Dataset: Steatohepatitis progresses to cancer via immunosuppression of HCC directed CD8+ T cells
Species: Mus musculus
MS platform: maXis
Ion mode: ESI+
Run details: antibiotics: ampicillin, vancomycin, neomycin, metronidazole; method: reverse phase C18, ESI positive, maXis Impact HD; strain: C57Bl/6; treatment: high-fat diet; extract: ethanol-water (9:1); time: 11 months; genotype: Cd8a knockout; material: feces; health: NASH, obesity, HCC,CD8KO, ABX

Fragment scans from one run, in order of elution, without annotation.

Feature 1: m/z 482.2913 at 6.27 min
Ion m/z   abundance
93.0691   8
121.1013  9
126.0214  18
135.1136  9
143.0831  8
147.1147  8
175.1476  8
185.1341  11
187.1512  11
213.1651  13
215.1793  9
216.1803  9
219.1749  7
288.1314  7
317.2122  9
321.2610  8
339.2647  10
388.2488  8
462.2714  15
463.3039  11
464.2811  100
465.2797  34
466.2651  7
466.2859  8
479.2633  8
480.2399  43
480.3495  11
482.2962  8

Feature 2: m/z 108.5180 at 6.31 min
Ion m/z   abundance
77.0025   30
77.9984   25
78.9961   17
86.0075   25
87.0039   100
96.0113   52

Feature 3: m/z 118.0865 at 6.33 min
Ion m/z   abundance
91.0501   7
92.9939   8
118.0841  100

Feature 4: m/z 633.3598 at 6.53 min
Ion m/z   abundance
93.0693   9
97.1038   10
126.0199  13
130.0491  10
131.0836  11
159.1155  8
160.0465  8
161.0936  7
171.1189  9
183.1129  9
199.1455  7
205.1597  14
275.2328  9
318.1781  8
330.1710  6
351.2093  6
464.2813  10
502.2849  7
504.3180  22
518.1971  7
520.3064  7
536.2393  9
542.3378  7
554.2516  9
556.3701  6
630.3058  7
631.3482  10
633.3596  100

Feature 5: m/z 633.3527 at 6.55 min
Ion m/z   abundance
79.0564   6
120.0898  5
121.0993  4
129.1047  4
130.0849  7
131.0871  4
144.1015  7
145.0993  4
159.1180  7
161.1304  5
170.0606  4
177.1326  5
201.0925  4
205.1250  5
271.2042  4
318.3009  5
330.1772  10
411.2613  6
502.3017  8
504.3116  8
520.3104  5
536.2305  10
537.2350  5
554.3335  5
613.3314  5
630.3537  6
631.3453  11
633.3562  100

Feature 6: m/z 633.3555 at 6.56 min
Ion m/z   abundance
129.0699  5
131.0846  4
133.0998  4
136.0699  4
144.1018  6
161.0900  4
164.0416  4
173.0953  4
175.1171  5
175.1505  5
185.1297  5
191.0885  6
213.1673  4
225.1717  4
257.1439  4
303.1606  4
330.1765  12
335.2157  4
377.3011  4
412.2585  5
500.2197  4
502.2984  4
504.3138  6
536.2460  6
538.3146  4
613.3843  5
631.3140  5
633.3584  100

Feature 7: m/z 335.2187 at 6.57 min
Ion m/z   abundance
86.0950   12
91.0566   12
95.0848   13
99.0786   23
114.0402  14
125.0709  12
128.0630  14
131.0886  11
138.9845  12
146.0607  13
163.1104  15
187.1148  12
191.0752  23
208.1056  12
213.0916  13
234.0931  28
248.0285  19
253.8645  17
284.0640  14
290.2215  14
301.1099  12
301.1927  15
301.2188  15
316.1070  14
317.1145  12
331.1485  12
333.2038  51
335.2185  100

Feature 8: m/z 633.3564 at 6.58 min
Ion m/z   abundance
81.0707   2
86.0945   2
95.0843   2
126.0225  3
130.0478  3
143.0848  3
144.1003  4
147.1186  2
157.1058  3
163.1500  5
190.0536  2
200.1468  2
205.1614  6
228.0835  3
318.3071  3
330.1663  4
337.2549  2
452.9160  2
453.2962  3
473.5755  2
502.2912  6
591.2448  2
613.2698  3
630.3254  2
630.3716  4
631.3080  2
631.3484  5
633.3597  100

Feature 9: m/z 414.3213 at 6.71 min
Ion m/z   abundance
81.0691   6
95.0837   5
96.0877   6
109.1032  8
111.1171  4
119.0882  15
122.0264  14
124.1192  5
130.0493  11
132.1000  4
133.0995  11
145.0431  5
147.1148  5
164.0392  7
171.1167  4
189.1644  9
193.1990  5
209.1912  5
211.2049  5
225.1600  4
237.1899  5
270.1831  4
395.2968  7
397.3116  8
399.3248  9
412.2056  7
412.3043  42
414.3206  100

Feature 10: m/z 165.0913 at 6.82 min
Ion m/z   abundance
84.0784   18
93.9342   10
120.0815  45
121.0865  13
126.0725  12
131.0510  10
137.0958  8
138.0639  12
140.9710  7
142.9693  7
148.0812  10
162.0042  25
165.0916  100

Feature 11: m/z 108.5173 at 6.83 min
Ion m/z   abundance
86.9683   5
87.0045   38
89.5087   7
96.0116   14
97.5119   5
98.5127   100

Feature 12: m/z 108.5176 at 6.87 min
Ion m/z   abundance
86.9097   25
87.0048   100
96.0101   59
99.9439   33
105.0177  36

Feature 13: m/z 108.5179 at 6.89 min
Ion m/z   abundance
77.9983   27
86.0047   18
90.9480   24
96.0110   100
99.1252   15
105.0133  32

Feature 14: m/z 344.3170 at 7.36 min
Ion m/z   abundance
121.0311  13
126.0230  10
131.0877  13
147.1455  14
155.0622  14
170.1050  13
171.1718  10
207.1695  10
213.1584  11
217.1929  10
221.0148  12
232.0530  10
238.2587  10
247.0463  13
257.1689  11
261.0768  10
282.2786  24
283.2831  21
287.1925  10
294.2087  10
296.3071  13
297.1758  12
300.1654  13
300.2936  59
301.3015  29
311.1872  10
325.2264  10
344.3202  100

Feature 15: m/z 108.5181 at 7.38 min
Ion m/z   abundance
78.0019   20
87.0038   31
95.0285   15
95.9509   11
96.0117   100
100.0004  8

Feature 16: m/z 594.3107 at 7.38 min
Ion m/z   abundance
107.0855  4
109.1008  5
126.0238  15
151.0760  4
154.0616  4
167.0733  3
197.0808  100
198.0849  7
211.0977  4
217.0852  4
222.0816  3
231.1045  7
236.1040  4
245.1185  4
248.1238  3
250.1182  3
263.1342  3
276.1270  6
398.2434  5
462.2688  4
469.2890  4
480.2805  4
498.2937  3
576.2770  4
591.3832  7
592.3234  5
592.3822  4
594.3137  39

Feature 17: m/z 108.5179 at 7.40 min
Ion m/z   abundance
77.9982   42
87.0032   100
95.0066   39
96.0054   57
100.0308  32

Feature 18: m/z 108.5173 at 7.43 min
Ion m/z   abundance
87.0039   32
96.0095   34
96.5162   13
97.5157   27
98.5135   100
99.5138   9
102.4152  5
106.5199  9

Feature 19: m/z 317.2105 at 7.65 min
Ion m/z   abundance
120.0798  17
121.1061  14
152.0491  7
157.1031  10
158.0275  8
172.1155  8
173.1236  10
184.0734  8
187.1072  7
192.0656  9
200.0978  11
210.1285  10
213.1645  10
221.1200  7
236.8833  9
240.1238  8
248.9455  7
258.1419  8
260.0133  8
270.2203  12
276.1448  12
287.1357  7
295.1237  12
295.6759  8
297.1291  8
303.1528  9
305.1397  9
317.2094  100

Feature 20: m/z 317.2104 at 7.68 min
Ion m/z   abundance
81.0710   5
86.0973   7
107.0846  4
109.1026  5
110.0741  4
149.1333  6
151.1118  4
161.1326  6
200.9381  5
202.1533  4
203.0626  4
225.2261  5
240.1036  6
241.1352  4
247.1531  4
252.2707  4
257.1672  5
271.1221  4
284.0647  4
287.1700  4
288.1462  9
293.6792  4
299.1500  8
301.1330  6
301.2098  6
305.1549  4
315.2246  6
317.2102  100

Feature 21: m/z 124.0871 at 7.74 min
Ion m/z   abundance
123.0562  17
123.0742  13
123.0901  15
124.0394  100
124.0872  77

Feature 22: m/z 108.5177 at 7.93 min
Ion m/z   abundance
87.0049   66
89.5061   18
96.0095   59
98.4389   7
98.5125   100

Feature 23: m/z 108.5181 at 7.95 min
Ion m/z   abundance
87.0027   100
87.0360   12
95.0151   21
96.0072   18

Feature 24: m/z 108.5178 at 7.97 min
Ion m/z   abundance
87.0062   72
95.0180   16
96.0097   100
100.0841  12

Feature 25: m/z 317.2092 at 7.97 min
Ion m/z   abundance
110.1019  6
127.0095  6
143.0828  7
162.1445  6
169.1016  6
173.0941  7
188.1157  7
197.0477  6
197.1027  9
197.1446  6
209.0962  6
216.1321  13
239.0830  6
241.0942  7
255.1065  7
261.1911  5
268.8302  8
270.0530  5
271.1306  4
287.1425  5
296.1760  9
299.1369  5
305.1712  7
315.1632  5
317.2130  100

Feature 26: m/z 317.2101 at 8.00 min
Ion m/z   abundance
86.0949   33
107.0477  36
147.0545  28
147.1296  49
159.1121  31
163.1502  36
175.1118  29
181.0916  27
191.1818  26
195.9941  26
200.1263  26
203.1217  45
203.1781  23
209.0359  38
217.1235  24
231.1140  23
245.0911  44
260.1270  28
270.1045  27
273.1071  24
278.1369  28
278.1721  31
287.1408  24
296.1895  100
297.1637  31
299.1513  36
302.1097  23
315.1979  35

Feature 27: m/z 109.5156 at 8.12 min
Ion m/z   abundance
77.0025   29
87.0041   66
88.0035   31
89.9585   12
95.0050   27
97.0098   100
106.0132  65

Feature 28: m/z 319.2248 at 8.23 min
Ion m/z   abundance
84.0795   11
105.0556  5
107.0843  7
119.0847  9
144.0752  4
173.1255  4
177.1315  5
191.1813  4
205.1538  6
207.2103  4
234.8327  8
240.1283  5
256.1046  5
279.0886  5
281.1767  4
283.1944  5
283.2804  4
296.7013  11
300.1163  6
300.1428  5
303.2258  5
309.2079  8
316.1381  4
317.2059  10
319.2209  100

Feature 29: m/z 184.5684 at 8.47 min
Ion m/z   abundance
87.0258   8
89.0428   10
106.0673  18
111.0903  7
115.0220  15
116.0185  9
117.9783  25
118.0400  8
126.9603  10
128.0614  13
129.0668  9
132.0803  11
133.0322  9
135.0225  9
137.0632  9
142.0172  8
143.9594  10
148.0948  10
150.0580  16
153.0535  34
157.0804  11
160.0410  100
161.9677  14
170.0101  9
173.0656  12
175.0802  17
176.0570  12
179.9605  8

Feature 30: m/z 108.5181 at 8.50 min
Ion m/z   abundance
87.0081   31
95.0155   21
96.0092   100
105.0142  21

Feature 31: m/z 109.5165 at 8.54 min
Ion m/z   abundance
87.0054   100
88.0066   55
90.9456   20
95.0112   24
96.0085   83
97.0084   89
98.9151   13
106.0157  17

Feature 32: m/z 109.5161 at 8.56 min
Ion m/z   abundance
77.9969   12
86.0074   16
86.9751   17
87.0041   100
96.0103   42
97.0105   10
99.0168   7
106.0159  24

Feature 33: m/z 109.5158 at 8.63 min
Ion m/z   abundance
77.9992   82
87.0049   88
88.0043   20
96.0082   28
98.0108   36
106.0138  100

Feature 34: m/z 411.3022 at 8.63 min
Ion m/z   abundance
99.0785   55
116.0571  75
126.0266  78
133.0679  60
135.1158  70
146.0748  70
153.0562  70
173.0912  63
180.0929  67
201.1686  50
202.1734  83
234.1498  80
237.1116  52
267.1898  95
275.2386  70
277.2116  58
296.2122  80
307.1951  60
334.2986  52
340.0725  80
381.6707  65
384.2183  70
391.2741  55
407.0533  52
409.2307  78
409.3152  75
409.3409  65
409.7923  100

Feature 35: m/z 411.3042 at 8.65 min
Ion m/z   abundance
117.0647  5
125.0929  4
127.1124  5
155.0108  5
155.1129  5
159.1207  5
159.8250  5
166.0461  4
173.1035  4
173.1194  5
175.1102  5
175.1372  5
196.0606  4
209.1179  6
255.2068  4
257.1836  4
274.1966  6
275.2039  4
276.1824  4
301.7972  8
311.2666  4
352.1589  4
355.2731  4
393.3472  4
399.8087  5
409.3324  4
409.7640  5
411.3065  100

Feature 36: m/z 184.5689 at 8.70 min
Ion m/z   abundance
114.0398  23
115.0225  33
117.9806  25
123.0264  8
128.0605  14
132.0865  12
133.0351  16
134.0626  14
136.0598  50
137.0662  16
145.0498  11
145.9557  8
146.0622  8
153.0513  9
158.0615  10
159.0631  14
160.0453  100
161.0486  9
162.0358  9
162.0610  8
166.0548  8
168.0846  10
175.0856  24
175.9373  11
176.0551  10
176.9358  8
180.9543  17
181.9566  9

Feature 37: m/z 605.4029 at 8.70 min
Ion m/z   abundance
121.1027  3
123.1161  2
137.0959  3
165.0398  3
165.0917  100
166.0940  13
167.0911  2
173.1276  4
180.1078  2
189.1284  3
193.1299  2
199.0207  3
214.1345  3
277.2212  2
413.6814  2
429.3757  12
430.3731  3
431.3834  3
436.2776  2
481.2709  2
486.2679  4
504.2864  5
549.4523  3
602.3484  3
602.3976  4
603.3758  4
603.4190  13
603.4922  3

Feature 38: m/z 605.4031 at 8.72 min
Ion m/z   abundance
102.0708  3
109.0640  3
126.0258  4
132.0993  5
144.9612  3
165.0908  100
166.0728  3
166.0969  11
199.0209  4
223.1724  3
232.1325  3
299.2274  3
345.1802  4
347.2926  3
358.0914  3
429.3745  16
430.3832  6
435.3085  3
454.3646  4
484.3362  3
486.2574  3
489.3758  3
490.2784  3
540.4159  3
586.4016  5
587.4247  4
603.2825  3
603.4228  11

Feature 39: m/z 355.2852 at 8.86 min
Ion m/z   abundance
95.0845   11
97.0665   21
119.0863  13
121.0975  25
123.1160  19
152.1136  12
155.1403  9
161.1263  9
163.1465  20
164.1563  10
165.1634  11
167.1488  10
175.1515  15
179.1813  19
180.1796  9
193.1605  12
215.0730  9
216.9641  8
217.1458  10
223.1165  10
245.2278  33
263.2365  90
264.2120  10
264.2370  22
305.0219  9
312.0280  13
337.2736  100
338.2791  20

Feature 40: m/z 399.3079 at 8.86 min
Ion m/z   abundance
83.0830   5
85.0281   4
85.0651   7
114.0594  6
123.1139  4
131.0821  5
133.1098  6
149.1306  5
157.9767  4
159.1193  6
185.1305  4
189.0205  5
201.1677  5
203.0209  5
216.1434  5
218.7524  5
246.1699  4
255.1555  4
257.2548  4
261.2218  19
262.2314  11
272.3319  5
299.1799  8
383.3375  4
397.1982  5
397.2380  13
397.3007  8
399.3049  100

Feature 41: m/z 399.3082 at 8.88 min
Ion m/z   abundance
79.0526   4
105.0717  4
130.0538  3
131.0898  5
145.0255  4
145.1005  5
147.1226  4
171.1187  3
173.0924  5
187.1050  4
199.1516  5
215.1815  3
235.1697  5
241.1868  3
243.2123  14
259.1267  4
261.2216  9
261.2792  5
262.2226  4
279.1029  6
293.2269  5
347.1353  3
349.1766  2
372.1919  4
381.3191  3
382.3151  4
397.3308  6
399.3058  100

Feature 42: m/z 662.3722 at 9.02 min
Ion m/z   abundance
119.0835  7
126.0193  16
147.1182  8
148.0053  11
165.1341  5
175.1439  7
185.0996  6
187.0740  6
197.0535  6
197.0813  100
197.1121  7
211.0932  6
235.0985  7
237.1152  7
248.0989  7
263.1261  9
269.0981  5
276.1264  10
290.1371  6
303.1725  5
330.1717  6
337.2782  7
377.2011  7
441.2690  6
644.3640  8
659.4727  11
660.4288  7
662.3781  23

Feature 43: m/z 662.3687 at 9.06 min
Ion m/z   abundance
108.0100  5
121.1029  6
123.1185  7
126.0229  10
147.1212  8
153.0632  6
159.1146  6
161.0570  5
191.0694  8
197.0814  100
198.0843  8
203.1059  9
205.1619  7
208.0630  11
237.1127  8
247.0626  5
249.1835  8
255.0898  6
263.1265  12
285.2258  5
302.1449  7
330.1730  7
411.3193  5
466.2963  6
478.3088  8
659.4442  10
660.3970  11
662.3713  38

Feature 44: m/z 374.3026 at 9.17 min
Ion m/z   abundance
89.0063   7
121.9646  7
125.1360  7
147.9883  8
149.1318  9
156.0801  8
163.1492  6
178.0109  8
179.1450  7
179.1798  20
192.1495  6
219.0981  9
222.0781  7
246.2258  9
256.1590  6
259.2071  8
270.0933  7
275.1048  10
276.1195  9
277.8497  12
332.2656  7
338.2665  7
352.2408  7
355.2392  10
356.0954  6
356.2245  8
372.7478  10
374.2975  100

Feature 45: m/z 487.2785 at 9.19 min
Ion m/z   abundance
81.0691   16
109.1009  8
131.0830  9
133.0991  9
146.1046  9
149.0016  19
165.0578  8
183.0383  13
185.0516  8
197.0453  8
202.8744  10
203.1358  8
229.1974  12
257.1558  12
259.1306  10
307.2564  8
361.2723  20
362.2929  9
423.3148  10
449.3689  22
455.2064  13
469.3355  9
473.3657  11
484.3505  11
485.2655  25
485.3250  26
485.4008  21
487.2730  100

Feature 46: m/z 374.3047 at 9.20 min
Ion m/z   abundance
85.0244   19
89.0581   12
95.0835   20
97.1023   16
101.0741  12
119.0857  27
120.0771  18
132.0814  19
153.1289  21
163.1476  16
166.0874  22
169.1557  15
203.0820  18
206.1574  13
209.1162  13
237.1960  23
239.1129  21
248.2468  13
253.0881  14
263.2426  21
269.2234  14
306.1087  17
319.1904  21
347.2926  24
356.0983  36
372.0240  21
372.1642  16
374.3028  100

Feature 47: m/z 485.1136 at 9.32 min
Ion m/z   abundance
86.0983   10
129.0552  9
133.0642  9
147.0819  12
148.9982  18
151.1028  12
155.0101  9
177.8602  10
179.1125  9
187.1450  10
239.1766  11
259.1663  12
300.0771  12
313.2735  10
316.1985  10
356.2778  11
361.2795  9
395.3069  12
397.3488  10
447.3353  14
464.2770  24
468.4361  9
469.3672  9
482.2977  16
482.3632  18
483.2968  23
483.3811  38
485.1146  100

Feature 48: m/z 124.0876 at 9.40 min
Ion m/z   abundance
80.0499   6
124.0869  100

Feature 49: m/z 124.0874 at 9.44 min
Ion m/z   abundance
83.0637   18
124.0889  100

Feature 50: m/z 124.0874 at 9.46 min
Ion m/z   abundance
123.9610  6
124.0409  56
124.0866  100
124.2848  5

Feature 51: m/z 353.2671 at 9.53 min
Ion m/z   abundance
109.1014  5
110.1051  5
112.0406  6
122.0304  6
139.1421  9
147.0497  6
147.1138  7
148.0379  7
151.0505  10
161.0968  7
175.0872  8
179.0383  11
182.1354  13
184.0747  6
199.1650  6
227.1511  9
241.1952  7
251.1277  7
264.2753  12
265.2625  12
274.1771  8
297.2751  7
316.1023  11
329.1641  7
334.1013  7
335.2861  8
336.0627  7
353.2671  100
